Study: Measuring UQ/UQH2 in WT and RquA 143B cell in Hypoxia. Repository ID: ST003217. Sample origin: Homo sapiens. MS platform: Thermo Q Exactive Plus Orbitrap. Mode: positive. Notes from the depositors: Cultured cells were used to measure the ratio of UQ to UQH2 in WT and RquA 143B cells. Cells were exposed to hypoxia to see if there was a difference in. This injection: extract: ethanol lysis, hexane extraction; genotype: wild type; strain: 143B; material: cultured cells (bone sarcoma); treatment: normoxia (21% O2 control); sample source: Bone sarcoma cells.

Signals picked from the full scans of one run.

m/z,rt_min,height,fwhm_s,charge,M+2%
741.555,2.27,7.5e4,13,-,-
760.809,2.28,1.5e5,2,-,-
674.466,2.28,4.4e4,2,-,-
838.612,2.28,6.1e4,3,-,-
824.572,2.28,5.4e4,1,-,-
734.843,2.28,4.8e4,1,-,-
787.302,2.29,5.1e4,3,-,-
767.044,2.29,4.3e4,2,-,-
767.549,2.29,1.3e5,3,-,-
802.561,2.29,4.6e4,3,-,-
800.544,2.30,6.8e4,5,-,-
738.557,2.30,4.4e4,3,-,-
798.586,2.30,1.2e5,1,-,-
725.533,2.30,6.5e4,5,-,-
876.553,2.30,5.6e4,32,-,-
790.586,2.30,8.1e4,1,-,-
775.533,2.30,7.4e4,1,-,-
788.042,2.31,4.4e4,1,-,-
787.370,2.31,5.3e4,1,-,-
848.567,2.32,4.5e4,7,-,-
854.579,2.32,7.1e4,1,-,-
758.222,2.32,4.8e4,3,-,-
760.808,2.32,1.5e5,1,-,-
838.609,2.32,5.9e4,3,-,-
797.592,2.33,8.7e4,5,-,-
793.057,2.33,4.7e4,1,-,-
788.045,2.33,5.2e4,7,-,-
743.567,2.33,5.0e4,13,-,-
805.562,2.33,5.4e4,3,-,-
796.069,2.33,4.1e4,7,-,-
802.556,2.33,4.3e4,2,-,-
760.957,2.34,7.8e4,4,-,-
850.549,2.34,5.8e4,11,-,-
765.563,2.34,6.8e4,6,-,-
863.504,2.34,4.3e4,4,-,-
759.220,2.34,4.0e4,10,-,-
821.623,2.34,1.2e5,6,-,-
862.650,2.34,5.5e4,2,-,-
685.207,2.34,4.7e4,4,-,-
787.369,2.35,4.6e4,1,-,-
787.302,2.35,5.0e4,2,-,-
630.552,2.35,4.8e4,5,-,-
761.214,2.36,5.6e4,6,-,-
787.304,2.36,4.5e4,1,-,-
764.586,2.37,1.7e5,9,-,-
751.550,2.37,6.5e4,10,-,-
765.552,2.37,6.2e4,1,-,-
787.372,2.37,4.7e4,1,-,-
800.547,2.37,7.3e4,3,-,-
889.562,2.37,4.3e4,3,-,-
830.560,2.37,5.1e4,16,-,-
858.599,2.37,4.9e4,10,-,-
861.495,2.38,6.3e4,2,-,-
862.635,2.38,5.9e4,13,-,-
749.571,2.38,4.8e4,5,-,-
856.581,2.38,4.2e4,4,-,-
786.902,2.38,8.9e4,1,-,-
838.637,2.38,6.5e4,2,-,-
816.695,2.38,4.4e4,15,-,-
790.589,2.38,8.5e4,3,-,-
906.606,2.38,4.3e4,12,-,-
800.536,2.38,6.3e4,1,-,-
781.567,2.39,1.1e5,5,-,-
793.065,2.39,6.0e4,15,-,-
765.551,2.39,6.2e4,1,-,-
741.554,2.39,6.7e4,5,-,-
605.542,2.39,6.4e4,2,1,-
802.559,2.39,4.3e4,2,-,-
797.595,2.40,8.1e4,8,-,-
760.956,2.40,7.1e4,2,-,-
822.596,2.41,5.7e4,4,-,-
800.547,2.41,5.1e4,1,-,-
861.514,2.41,5.0e4,3,-,-
760.810,2.42,1.5e5,5,-,-
800.537,2.42,6.6e4,1,-,-
822.609,2.42,4.6e4,1,-,-
802.560,2.42,4.9e4,2,-,-
758.221,2.42,4.1e4,9,-,-
738.556,2.42,4.1e4,2,-,-
772.067,2.42,5.2e4,4,-,-
824.587,2.43,5.0e4,1,-,-
800.551,2.44,5.8e4,3,-,-
848.570,2.44,4.6e4,3,-,-
830.562,2.44,4.5e4,4,-,-
887.551,2.44,5.7e4,18,-,-
760.957,2.45,7.2e4,2,-,-
775.535,2.45,9.4e4,24,-,-
765.542,2.45,6.9e4,1,-,-
605.544,2.45,6.3e4,3,-,-
861.504,2.47,7.0e4,3,-,-
805.558,2.47,6.5e4,6,-,-
749.572,2.47,4.9e4,3,-,-
845.536,2.47,4.5e4,3,-,-
781.568,2.47,1.0e5,3,-,-
889.571,2.47,4.4e4,7,-,-
802.559,2.48,4.6e4,3,-,-
838.629,2.48,5.7e4,1,-,-
765.554,2.48,6.1e4,3,-,-
764.593,2.49,1.6e5,37,-,-
741.553,2.49,6.4e4,1,-,-
798.562,2.49,1.3e5,2,-,-
822.609,2.49,5.1e4,2,-,-
688.523,2.49,4.4e4,2,-,-
721.559,2.49,1.1e5,9,-,-
786.902,2.50,8.7e4,1,-,-
800.539,2.50,7.2e4,5,-,-
824.585,2.50,5.8e4,1,-,-
611.541,2.50,7.4e4,43,-,-
787.369,2.51,4.8e4,1,-,-
630.547,2.51,4.5e4,9,-,-
705.595,2.51,1.7e5,2,-,-
734.842,2.51,5.0e4,2,-,-
817.558,2.51,4.5e4,3,-,-
772.069,2.51,4.6e4,3,-,-
829.557,2.52,7.8e4,13,-,-
761.214,2.52,6.0e4,7,-,-
785.077,2.52,4.0e4,3,-,-
786.299,2.52,1.1e5,77,-,-
790.589,2.52,1.1e5,7,-,-
816.561,2.52,8.0e4,8,-,-
701.409,2.52,5.5e4,1,-,-
828.556,2.53,1.5e5,24,-,-
760.808,2.53,1.4e5,2,1,-
786.902,2.53,8.9e4,3,-,-
765.556,2.53,7.2e4,2,-,-
725.532,2.53,7.5e4,21,-,-
805.552,2.53,9.5e4,27,-,-
822.610,2.54,5.9e4,2,-,-
800.537,2.54,7.8e4,1,-,-
758.222,2.54,4.5e4,5,-,-
741.562,2.54,8.6e4,5,-,-
765.541,2.54,7.0e4,2,2,-
798.551,2.54,1.5e5,2,1,-
838.623,2.55,6.4e4,1,-,-
804.560,2.55,1.6e5,64,-,-
854.571,2.55,1.4e5,12,1,36
858.611,2.55,8.4e4,7,-,-
791.572,2.55,6.7e4,3,-,-
749.575,2.55,5.6e4,10,-,-
850.549,2.55,5.2e4,20,-,-
825.574,2.55,4.8e4,2,-,-
824.549,2.55,9.6e4,1,-,-
705.579,2.55,1.7e5,1,-,-
799.678,2.56,7.7e4,1,1,-
706.746,2.56,7.0e4,6,-,-
797.611,2.56,6.1e4,2,-,-
859.599,2.56,5.3e4,7,-,-
791.564,2.56,6.2e4,4,-,-
824.587,2.56,6.4e4,1,-,-
822.612,2.56,4.8e4,2,-,-
838.612,2.57,6.4e4,6,-,-
838.637,2.57,6.8e4,1,-,-
772.061,2.57,4.8e4,1,-,-
760.809,2.57,1.3e5,2,-,-
824.563,2.58,6.2e4,1,-,-
844.536,2.58,5.5e4,2,-,-
799.665,2.58,5.5e4,3,-,-
772.071,2.58,5.2e4,3,-,-
665.530,2.58,6.5e4,10,-,-
786.367,2.58,1.1e5,1,-,-
781.574,2.59,1.0e5,1,-,-
860.490,2.59,8.8e4,1,-,-
605.547,2.59,6.7e4,9,-,-
706.746,2.59,6.4e4,2,-,-
786.901,2.59,8.9e4,2,-,-
800.549,2.60,6.0e4,1,-,-
798.564,2.60,1.3e5,1,-,-
786.367,2.61,1.1e5,1,-,-
863.637,2.61,1.6e5,6,-,-
838.611,2.61,7.0e4,15,-,-
786.298,2.62,1.0e5,2,-,-
793.067,2.62,5.0e4,8,-,-
781.566,2.62,1.1e5,3,-,-
858.602,2.62,6.1e4,1,-,-
821.610,2.62,1.3e5,1,-,-
816.560,2.62,5.7e4,2,-,-
798.565,2.62,1.1e5,2,-,-
887.558,2.62,5.8e4,2,-,-
791.574,2.62,5.3e4,2,-,-
800.544,2.63,6.9e4,2,-,-
844.540,2.63,5.4e4,2,-,-
790.593,2.63,1.1e5,2,-,-
721.564,2.63,9.2e4,1,-,-
861.510,2.63,5.2e4,11,-,-
677.539,2.63,4.9e4,16,-,-
731.566,2.63,1.7e5,2,-,-
765.535,2.63,7.3e4,5,-,-
848.569,2.64,4.8e4,2,-,-
738.539,2.64,4.3e4,3,-,-
870.551,2.64,5.3e4,5,-,-
636.502,2.64,4.2e4,5,-,-
816.553,2.64,5.6e4,2,-,-
781.578,2.65,9.9e4,4,-,-
797.598,2.65,5.0e4,1,-,-
845.535,2.65,4.1e4,1,-,-
799.546,2.65,5.4e4,4,-,-
749.589,2.66,6.4e4,1,-,-
732.336,2.66,4.9e4,1,-,-
766.041,2.66,5.5e4,6,-,-
706.333,2.66,1.5e5,38,-,-
